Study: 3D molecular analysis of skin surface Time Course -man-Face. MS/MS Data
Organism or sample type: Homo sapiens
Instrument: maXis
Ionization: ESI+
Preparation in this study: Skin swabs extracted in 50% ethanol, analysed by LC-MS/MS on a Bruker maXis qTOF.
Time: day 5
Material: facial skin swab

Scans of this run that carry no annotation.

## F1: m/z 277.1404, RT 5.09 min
-----
277.1382,100
106.1245,32
261.2208,29
157.1183,27
157.0959,27
190.0229,27
211.9819,23
173.0660,23
150.1375,21
193.0418,20
275.1976,20
109.1038,19
126.0604,19
125.1303,18
261.0291,18
139.8388,17
262.0849,16
131.9900,15
232.0112,14
273.7534,9
193.0003,8
-----

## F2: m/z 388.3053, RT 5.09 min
-----
388.3097,100
95.0870,23
151.0118,20
331.1896,20
307.2026,19
386.2502,19
110.0747,17
130.0490,17
235.2052,17
149.0228,17
341.1368,17
281.1694,16
373.2214,15
167.0423,15
321.8928,15
285.2624,14
353.1697,14
362.2830,13
163.1069,12
224.8193,12
369.2793,12
236.1586,12
347.0957,11
371.3090,11
348.9856,10
319.1918,9
239.9325,3
-----

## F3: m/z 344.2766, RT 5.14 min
-----
344.2787,100
285.2100,13
251.0023,7
233.1646,7
195.1102,6
229.1913,6
174.0046,6
327.0182,6
121.0694,6
342.1300,6
116.0720,5
117.0777,5
326.3106,5
188.2410,5
189.0803,5
240.2316,5
311.1079,5
87.0193,5
244.2616,4
265.0608,4
342.2441,4
311.1606,4
325.2725,4
333.2863,4
342.3325,4
245.3017,4
219.1496,4
286.2063,4
-----

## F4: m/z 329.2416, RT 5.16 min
-----
294.2805,100
130.0496,61
329.2406,52
98.9826,45
129.0645,38
327.1980,37
327.2765,36
264.2699,33
98.9984,30
327.1313,30
312.1992,27
255.2226,26
207.1532,25
122.0878,25
259.2478,24
176.9956,23
147.0821,22
251.2288,22
311.2698,22
239.1872,21
293.2067,21
265.2683,20
283.9096,19
294.2368,19
294.3119,19
265.2101,19
193.0226,18
263.2490,18
-----

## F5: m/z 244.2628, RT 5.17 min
-----
244.2638,100
135.0498,28
203.1793,21
231.0665,19
156.9589,19
107.9680,18
173.0950,17
242.2752,17
229.1855,16
229.1313,15
240.0406,15
116.8390,13
225.2106,13
223.0980,13
242.1080,12
201.0430,11
113.8443,11
178.9063,11
182.0883,11
226.2243,10
202.9779,10
127.0928,9
209.1921,8
171.1106,5
146.1118,2
-----

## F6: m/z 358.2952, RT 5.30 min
-----
358.2942,100
352.1718,15
199.0610,14
338.2023,13
112.0758,12
107.0924,12
159.0803,12
351.1976,12
268.2002,11
286.1135,11
338.2389,11
339.3159,11
223.0948,11
175.1038,11
323.2154,11
343.2685,11
356.2021,11
296.2576,10
299.2191,10
192.1110,9
187.0769,9
339.2426,9
130.0830,9
344.6897,9
158.9649,8
193.0888,8
341.1935,8
316.2757,8
-----

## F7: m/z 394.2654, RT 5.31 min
-----
157.1059,100
212.0775,96
216.1459,92
288.2349,92
222.9848,90
211.0932,88
251.7967,88
113.1339,87
392.3193,85
245.1279,83
391.3423,83
174.9932,81
385.2243,81
150.0277,79
149.0323,77
136.9216,73
268.1709,73
327.0949,73
300.2448,71
350.1987,69
350.2360,69
295.2240,67
357.1907,67
335.1821,63
118.9371,60
293.1859,60
392.2799,60
176.8092,58
-----

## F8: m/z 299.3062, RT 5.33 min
-----
280.2632,100
299.3079,36
281.2625,31
257.2458,27
182.9861,25
262.2533,24
149.0906,23
183.0077,23
162.1373,22
233.1888,22
91.0530,22
243.2069,22
240.2315,21
258.2581,20
239.1315,20
126.1385,19
147.1141,19
152.1929,19
110.0976,18
176.1429,18
297.2276,17
297.2930,17
253.0773,16
282.2767,16
142.9378,16
239.1558,15
283.2389,15
259.1000,15
-----

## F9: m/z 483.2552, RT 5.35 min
-----
483.2581,100
372.2145,61
464.3093,60
476.2646,56
295.2238,54
200.1998,53
417.1370,51
191.1466,49
287.1579,48
481.2247,48
286.2682,47
481.2845,44
130.0920,43
348.1716,42
466.1165,41
463.2463,39
136.9984,36
268.1674,36
283.0814,36
331.9033,34
380.7061,34
420.2565,33
258.2166,32
467.2903,32
338.1143,31
417.1857,30
480.3824,29
395.2259,28
-----

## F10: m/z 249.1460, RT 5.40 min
-----
249.1492,100
236.0945,33
169.0445,28
247.1727,24
203.0771,22
109.0976,22
165.0957,20
133.1037,19
119.8659,18
169.1195,18
172.1065,18
240.1423,18
161.1279,17
146.0781,17
207.1389,17
171.0247,16
116.0636,16
165.1264,15
215.0765,15
151.1098,14
190.1658,14
247.0757,14
233.1071,14
231.2147,13
230.9364,13
189.1626,11
149.1272,9
214.1872,7
-----

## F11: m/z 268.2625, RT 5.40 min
-----
268.2641,100
236.0888,31
203.1390,29
121.0958,29
227.0812,28
259.1292,28
215.1816,28
245.0939,28
113.0578,27
211.1049,26
233.1982,26
146.8610,26
250.2550,26
149.1272,21
177.1218,21
193.8032,20
135.0488,20
147.0829,20
249.1448,20
249.1825,20
107.0863,19
234.2601,18
266.1769,18
266.2451,17
213.1398,16
225.1180,16
229.2066,14
252.0307,12
-----

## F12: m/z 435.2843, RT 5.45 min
-----
435.2817,100
433.2403,16
206.2003,15
98.9825,15
391.1298,15
121.0454,14
362.2338,14
387.1370,14
395.2381,14
398.2311,13
351.2275,13
433.2778,13
419.3556,12
121.1045,12
211.0181,12
290.1778,12
387.2349,10
412.1040,10
365.1374,10
350.1467,10
420.3099,10
432.2717,10
387.9441,9
397.1476,9
429.8626,9
416.2151,8
343.9770,8
386.9608,7
-----

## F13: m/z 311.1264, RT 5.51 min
-----
311.1268,100
142.9402,15
294.2838,5
309.2018,3
294.2129,3
218.9997,2
167.9465,2
97.1319,2
305.1230,2
195.1716,2
144.9278,2
244.3024,2
250.1134,2
309.1270,2
255.1431,2
123.8358,2
160.9487,2
272.7897,2
131.0839,2
204.9135,2
288.8675,2
121.0630,2
278.1808,2
144.8779,2
309.2929,2
-----

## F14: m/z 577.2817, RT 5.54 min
-----
311.1261,100
312.1285,24
575.3224,15
142.9367,11
515.2773,8
313.1216,8
512.7414,7
314.1346,6
339.1623,6
144.9306,6
560.3291,6
156.9239,6
335.2169,6
571.9501,6
157.0810,6
335.1751,6
344.3021,6
480.2828,6
94.0747,5
393.2348,5
97.0907,5
209.1160,5
184.1054,5
310.1331,5
477.2518,5
275.1265,5
310.9468,5
329.1863,5
-----

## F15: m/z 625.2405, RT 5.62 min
-----
337.1033,100
311.1288,51
623.2734,25
309.1651,23
623.3275,23
129.0975,17
361.2157,17
142.9332,17
245.1367,16
312.1293,15
338.1073,15
322.2760,14
343.1182,14
437.2559,14
316.3573,13
517.3123,13
246.1443,13
622.4290,13
308.1943,13
309.2084,13
463.2683,13
622.3446,13
308.1524,12
611.3463,12
214.1085,11
231.1451,11
310.1681,11
311.0626,11
-----

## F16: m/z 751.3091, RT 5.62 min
-----
437.1932,100
337.1090,31
438.1948,29
732.3140,28
322.8722,27
348.2612,26
125.0992,25
338.1037,24
193.9583,22
211.1020,22
749.0370,21
322.7649,21
171.1444,20
439.1849,20
332.3099,20
656.6927,19
748.3431,19
227.1262,19
434.1857,18
612.3407,18
392.2486,18
393.2465,17
421.9519,17
436.2826,17
359.2929,17
107.0863,17
162.1045,17
749.3398,17
-----

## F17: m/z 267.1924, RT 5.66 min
-----
267.1907,100
265.1795,97
265.1350,91
265.2134,67
251.1623,45
153.0905,44
99.0260,40
162.9646,38
149.0275,37
229.2064,36
265.0446,35
209.1170,34
205.1954,33
179.1485,32
210.1948,32
233.1919,32
249.1885,32
251.2065,32
172.1691,22
251.7841,13
150.0180,12
258.1687,10
-----

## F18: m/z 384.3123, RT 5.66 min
-----
384.3094,100
205.0501,38
325.2385,33
212.1732,32
277.2186,31
325.2761,29
333.3009,29
345.1184,29
136.9239,29
218.2020,27
91.0550,27
129.0658,27
343.1948,27
305.1017,26
359.1701,24
265.1483,23
282.2845,23
315.1944,22
323.2798,22
343.1198,22
370.2168,22
381.2678,21
235.2022,20
341.1391,19
263.0750,18
277.1391,18
323.1230,18
382.2652,18
-----

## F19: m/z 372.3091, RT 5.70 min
-----
372.3102,100
313.2361,5
305.2125,3
304.6997,3
202.0035,3
286.7637,3
285.2457,3
318.1474,3
147.0805,3
129.1314,3
144.1098,3
161.1354,3
211.2078,3
306.2442,3
223.2078,2
349.0452,2
237.0645,2
311.1287,2
348.3354,2
172.1509,2
363.1891,2
256.2377,2
312.1305,2
263.1203,2
268.2651,2
369.3673,2
314.2390,2
139.0773,2
-----

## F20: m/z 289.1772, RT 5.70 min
-----
289.1767,100
116.1043,16
135.0764,13
235.2023,13
200.0480,12
204.1420,12
130.0536,12
120.9578,11
238.1847,11
123.1125,10
287.2155,10
165.1289,10
99.8676,10
233.0796,9
287.3032,9
183.1344,9
260.1264,9
274.2477,8
287.1615,7
251.2035,7
248.8495,6
287.0739,5
-----

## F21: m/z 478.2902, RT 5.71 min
-----
337.2737,100
338.2757,54
413.2725,38
307.2795,37
363.1777,37
342.2333,35
208.0565,35
317.2003,33
291.9775,33
396.1368,33
352.1869,32
205.1271,30
339.8369,30
413.2320,30
119.0805,28
411.1211,28
181.9271,26
434.2312,26
306.1745,25
476.3346,25
412.1202,22
478.2892,22
475.3534,20
339.2867,17
419.2334,17
447.2001,17
435.2646,17
369.0652,16
-----

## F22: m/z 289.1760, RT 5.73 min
-----
289.1771,100
263.1332,17
241.1024,15
287.1563,14
287.3200,14
120.9512,13
287.2121,13
247.1287,12
269.2051,12
273.1841,12
220.9330,6
-----

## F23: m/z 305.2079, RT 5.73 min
-----
305.2057,100
285.2975,57
303.3050,54
286.2954,45
252.0748,33
303.1857,29
284.2966,27
285.3297,23
285.7602,22
289.2158,22
127.8725,21
133.1013,21
222.1090,19
264.0962,19
302.3037,19
239.0732,18
74.9812,17
246.1004,17
267.1680,17
226.2211,16
257.1114,15
265.1776,15
302.8646,15
263.2333,14
283.8155,13
283.0616,12
291.1007,12
289.1616,12
-----

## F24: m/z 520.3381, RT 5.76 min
-----
184.0725,100
520.3365,69
125.0012,60
337.2797,57
503.9190,50
105.1140,44
441.1722,43
480.4699,43
128.9347,39
197.1226,39
317.1541,38
394.1664,38
126.8773,37
445.3037,37
337.1490,36
221.1104,34
295.1624,34
493.3993,34
195.1658,33
199.1621,33
369.2562,32
119.0522,31
125.0969,31
217.0774,31
255.2859,31
275.1217,31
121.1001,30
383.0944,30
-----

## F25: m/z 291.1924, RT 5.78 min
-----
291.1935,100
275.1975,19
161.0974,15
233.1889,15
165.1646,14
251.1560,13
232.1445,13
145.0982,12
248.9404,12
157.0983,11
289.2224,10
289.1758,9
289.1276,8
-----

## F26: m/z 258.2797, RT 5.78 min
-----
258.2798,100
256.2964,64
239.1992,54
133.0622,19
111.1149,17
110.1018,16
113.0979,16
183.1396,15
99.0755,15
117.0196,15
225.1715,15
197.0303,15
188.0308,14
211.2030,14
121.0826,14
145.1365,14
216.1547,12
155.1040,12
204.2357,12
125.1280,8
184.1646,7
113.1339,6
186.9190,6
241.1424,5
-----

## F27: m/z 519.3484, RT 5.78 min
-----
519.3472,100
184.0755,69
210.1861,30
477.1339,30
517.2980,30
204.2215,28
274.1651,28
385.1930,27
279.1905,26
498.3719,25
361.2003,25
281.1326,24
135.1134,23
453.3277,22
516.3300,22
324.2861,21
337.2769,21
109.0996,21
514.2969,21
307.0560,20
383.2112,20
230.1957,19
343.1357,19
499.4922,19
501.3309,19
401.3428,18
483.3228,18
264.2642,17
-----

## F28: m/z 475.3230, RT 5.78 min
-----
475.3182,100
129.0680,47
433.2817,30
368.1746,28
369.9564,28
473.2466,27
343.1799,27
275.2306,26
465.2276,25
396.2990,24
393.1949,23
459.2669,23
388.1517,22
460.2698,21
324.2896,20
297.2656,19
412.1684,19
153.1175,19
315.2570,19
362.1579,19
454.3459,19
199.1621,18
337.2695,17
411.2436,17
221.9161,16
457.2772,15
469.4268,15
330.2484,14
-----

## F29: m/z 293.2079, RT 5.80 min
-----
293.2094,100
291.1962,37
275.1997,25
291.1672,21
276.1913,12
279.2971,12
274.1982,10
90.8766,10
209.1517,10
221.1223,10
217.1772,9
224.0442,9
255.2319,9
264.7661,8
277.2104,7
232.1720,7
173.9233,6
151.0950,6
235.7917,6
111.1150,5
138.8779,4
239.2302,3
-----

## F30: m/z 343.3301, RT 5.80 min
-----
282.2801,100
343.3342,92
283.2846,32
341.2564,25
160.9081,21
302.1689,20
173.0530,19
189.8447,18
280.7458,18
272.0438,17
318.2042,17
230.8244,16
326.2677,16
305.2616,16
326.3000,15
327.3147,14
341.1957,14
303.2007,14
101.0626,12
255.2319,12
276.2586,12
340.3177,12
161.1076,12
298.7741,11
195.0186,11
319.1742,11
327.2715,11
263.2365,9
-----

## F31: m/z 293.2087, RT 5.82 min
-----
293.2103,100
291.1945,27
275.1994,14
226.9523,9
157.1010,7
288.8607,7
291.1179,6
207.1332,6
176.0164,6
235.2024,6
151.1098,6
158.9600,5
266.2808,5
153.1227,5
233.1527,5
247.0945,5
137.1314,4
259.1997,4
173.2076,4
276.2091,4
273.1777,4
277.2218,3
285.9219,3
121.0586,3
181.0798,3
289.7882,3
291.1552,3
290.7716,1
-----

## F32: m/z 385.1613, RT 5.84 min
-----
385.1644,100
307.1888,22
353.6638,22
205.1158,21
158.9323,20
362.2074,20
343.1360,20
368.3468,20
130.0945,19
295.0429,19
357.7403,19
165.1238,18
369.3172,18
214.1800,18
231.0815,17
321.2036,17
109.0976,17
325.2296,17
293.7521,16
356.9765,16
273.1776,15
281.2463,15
308.2816,15
322.3074,15
383.2894,15
327.2535,15
366.1803,15
303.1938,15
-----

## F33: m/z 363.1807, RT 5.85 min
-----
283.2221,100
361.2334,78
301.2148,32
293.0396,24
305.1203,24
345.9770,23
306.1989,22
296.1927,22
360.3122,22
170.2109,21
285.2357,21
317.2145,21
317.8919,20
289.1921,19
284.2259,19
258.9658,18
282.6934,18
319.2311,18
251.2003,18
296.3023,17
343.1433,17
359.2363,17
360.2102,17
305.2002,16
321.1364,14
327.2427,13
253.0618,10
360.2782,9
-----

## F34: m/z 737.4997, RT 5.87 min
-----
737.4990,100
437.2534,11
343.1801,11
389.2231,11
227.1951,10
297.1422,10
478.8007,10
707.5892,10
703.4195,9
735.9719,9
215.1452,9
582.3397,9
712.2717,9
482.1599,9
282.8339,9
702.9012,9
369.0805,8
473.3161,8
715.8190,8
199.0190,8
311.1221,8
397.1793,8
670.8447,8
578.2979,8
702.4114,8
523.2000,8
357.1306,7
622.7665,7
-----

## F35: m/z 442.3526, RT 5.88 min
-----
442.3519,100
244.1965,26
349.2758,25
424.2485,25
423.3676,20
439.3111,20
327.1779,20
353.2110,19
372.1649,19
318.0764,18
385.1619,18
408.1781,18
305.1793,17
440.1947,17
375.1503,17
417.1658,17
326.2030,16
368.2359,16
423.3203,16
315.1795,16
440.7461,16
284.2281,15
357.1494,15
250.1824,15
213.0787,14
226.2541,14
421.1591,14
303.1591,14
-----

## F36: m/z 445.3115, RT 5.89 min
-----
445.3148,100
442.3544,32
356.7059,17
393.0453,16
243.1930,16
101.8625,15
293.1453,14
443.3532,14
253.1884,14
304.0713,13
377.1538,13
229.1282,13
167.1067,12
333.2140,11
345.0226,11
373.2447,11
442.2643,11
247.1821,10
325.1400,10
130.0559,10
338.2465,10
357.1947,10
328.0822,10
349.2871,10
443.2382,10
355.1439,9
419.1928,9
439.4102,9
-----

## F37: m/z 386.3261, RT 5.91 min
-----
386.3267,100
305.2702,35
356.1760,16
375.2237,15
306.2761,15
384.3150,14
202.0545,13
346.2509,11
349.1420,11
379.0036,11
115.0857,11
384.3015,11
133.0692,10
151.0999,10
373.7062,10
327.2391,10
367.1391,10
383.3050,10
121.1002,10
242.3061,10
330.0823,9
225.1508,9
133.1060,9
207.0701,9
243.1605,9
369.2641,9
195.1076,8
232.9308,8
-----

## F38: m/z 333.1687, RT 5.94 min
-----
253.2131,100
254.2219,14
289.1467,11
290.1591,10
251.8315,9
331.2242,8
269.2574,7
313.1904,7
78.9003,7
273.1183,6
313.7253,6
331.1988,5
202.0884,5
299.2559,5
285.8174,5
313.1648,5
277.7625,5
291.1652,5
129.8630,5
308.1697,5
256.1198,5
269.1953,4
331.1844,4
314.1768,4
321.9786,4
277.7856,3
300.8279,3
251.1119,3
-----

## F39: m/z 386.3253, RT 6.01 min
-----
386.3275,100
327.2553,8
211.1455,7
287.0808,7
325.1401,7
349.0715,7
132.0976,7
285.1619,6
384.2956,6
202.9808,6
238.2586,6
345.2260,5
294.1686,5
325.8079,5
180.9888,5
217.1393,5
166.8753,5
277.2090,5
351.2316,5
383.2818,5
168.8531,5
221.0396,5
282.2873,5
333.3013,5
367.1448,5
371.7276,4
169.1921,4
283.2628,4
-----

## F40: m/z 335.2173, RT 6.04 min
-----
253.2105,100
335.2205,43
293.2135,35
254.2173,34
317.2111,28
328.1435,28
324.2148,27
333.2088,23
289.1821,22
333.1682,22
171.9134,21
255.2242,19
275.1649,19
291.2198,19
298.8809,19
296.9880,12
272.1260,11
271.0862,9
-----

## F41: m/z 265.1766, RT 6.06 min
-----
265.1803,100
147.1180,38
171.1184,38
120.0904,33
98.9886,32
231.0453,32
248.2000,32
168.1477,31
143.1057,28
230.1990,27
256.1805,27
263.1243,27
263.1559,27
241.1859,27
263.1979,27
83.9154,25
152.9626,25
-----

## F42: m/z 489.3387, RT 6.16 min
-----
489.3379,100
348.2236,18
487.3091,17
382.7280,15
487.3784,15
132.0608,14
217.1535,14
393.1657,14
159.0877,14
303.1692,14
377.1920,14
388.9832,14
125.0946,12
277.1654,12
215.0995,12
412.0914,12
323.1508,12
137.0916,11
445.2782,11
146.1549,11
254.0724,11
429.2599,11
473.3892,11
213.0582,11
327.2243,10
227.1709,10
483.2745,10
451.3253,10
-----

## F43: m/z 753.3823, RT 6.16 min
-----
399.1784,100
400.1815,22
673.4244,16
401.1805,11
674.4313,8
382.1637,7
206.0858,7
368.2050,7
305.1825,6
370.0021,6
151.0753,6
295.2238,6
179.0445,6
310.2553,5
723.3676,5
301.1660,5
399.3634,5
675.4326,5
737.9467,5
323.1830,5
635.3500,5
529.1619,5
681.2974,5
153.0953,4
337.2292,4
603.3505,4
687.3525,4
720.8859,4
-----

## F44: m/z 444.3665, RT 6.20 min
-----
444.3655,100
401.1755,20
402.2166,20
303.7137,20
413.7540,18
442.3310,17
437.7010,15
181.0904,15
412.7425,15
142.9366,14
395.2617,14
413.2602,14
320.0815,14
102.9985,13
388.7206,13
233.0036,13
320.7156,13
424.3549,13
139.0750,13
442.7999,13
352.1867,12
441.1806,12
144.0930,12
173.0948,12
283.2597,11
405.7369,11
364.2594,11
209.1228,11
-----

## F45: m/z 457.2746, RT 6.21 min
-----
457.2751,100
455.3042,17
400.1756,14
421.2570,14
454.3157,13
76.8855,13
441.9083,12
454.9990,12
145.0335,12
136.9705,11
122.1009,11
253.0395,11
399.1755,11
142.9414,10
296.1378,10
455.2452,10
439.3307,9
455.1692,9
323.2154,9
415.1154,9
343.0805,9
158.0453,8
214.1171,8
327.2354,8
309.6844,8
420.2241,8
399.1629,8
388.1400,8
-----

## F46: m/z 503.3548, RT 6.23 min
-----
503.3549,100
443.2018,82
445.1989,30
501.2583,25
444.2054,22
227.1321,18
292.7568,17
223.1335,15
500.7432,15
235.1321,15
365.7119,15
493.2978,15
150.0668,15
232.1356,14
446.2242,14
281.7171,14
371.1711,13
389.8202,13
396.4498,13
257.1401,13
261.1675,13
410.3040,13
194.1551,12
396.2398,12
437.1840,12
385.2401,12
501.3235,12
142.9343,11
-----

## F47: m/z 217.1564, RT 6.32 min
-----
217.1549,100
215.1259,52
155.9355,30
171.1026,22
201.0428,17
88.9966,12
-----

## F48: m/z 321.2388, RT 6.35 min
-----
321.2394,100
319.2217,37
303.2319,15
249.1823,15
151.1146,13
151.0950,12
301.1801,12
279.7829,12
319.2844,12
203.1820,11
318.2077,11
301.2112,10
302.0201,10
319.1386,9
122.9557,7
81.9848,5
105.1345,3
105.0733,3
-----

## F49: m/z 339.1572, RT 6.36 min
-----
339.1567,100
337.2314,9
223.2258,6
269.0519,6
142.9423,6
107.0864,5
173.9366,5
299.1632,5
256.1041,5
281.2165,5
332.1541,5
285.2560,5
293.2136,4
184.1054,4
307.2623,4
314.1312,4
205.8177,4
255.1559,4
205.0304,4
337.1989,4
337.2773,4
185.1547,4
273.1054,4
337.1019,4
337.1640,4
308.9496,4
302.2037,3
336.2875,3
-----

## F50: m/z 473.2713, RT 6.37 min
-----
473.2723,100
339.1610,21
471.3929,20
470.3749,17
407.1424,17
440.8259,12
189.0942,11
131.9673,10
471.3061,10
137.0616,10
433.2078,10
458.1507,10
380.2448,10
408.1400,10
321.2508,10
123.0773,9
393.1836,9
101.8907,9
121.0674,9
272.2115,9
317.2785,9
319.2313,9
435.2234,9
464.2672,9
428.1481,9
227.1983,8
457.2821,8
470.2474,8
-----

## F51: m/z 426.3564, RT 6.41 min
-----
426.3572,100
367.1785,9
309.2151,9
395.2378,9
310.2765,8
420.9260,8
315.7130,8
413.0335,8
254.1455,8
265.2520,8
293.7450,8
324.3076,7
365.1448,7
378.2249,7
125.0991,7
313.1755,7
324.3362,7
209.9727,6
342.1704,6
423.2731,6
345.9951,6
350.1874,6
407.3336,5
186.0954,5
387.1133,5
411.2920,5
227.1918,5
424.2769,5
-----
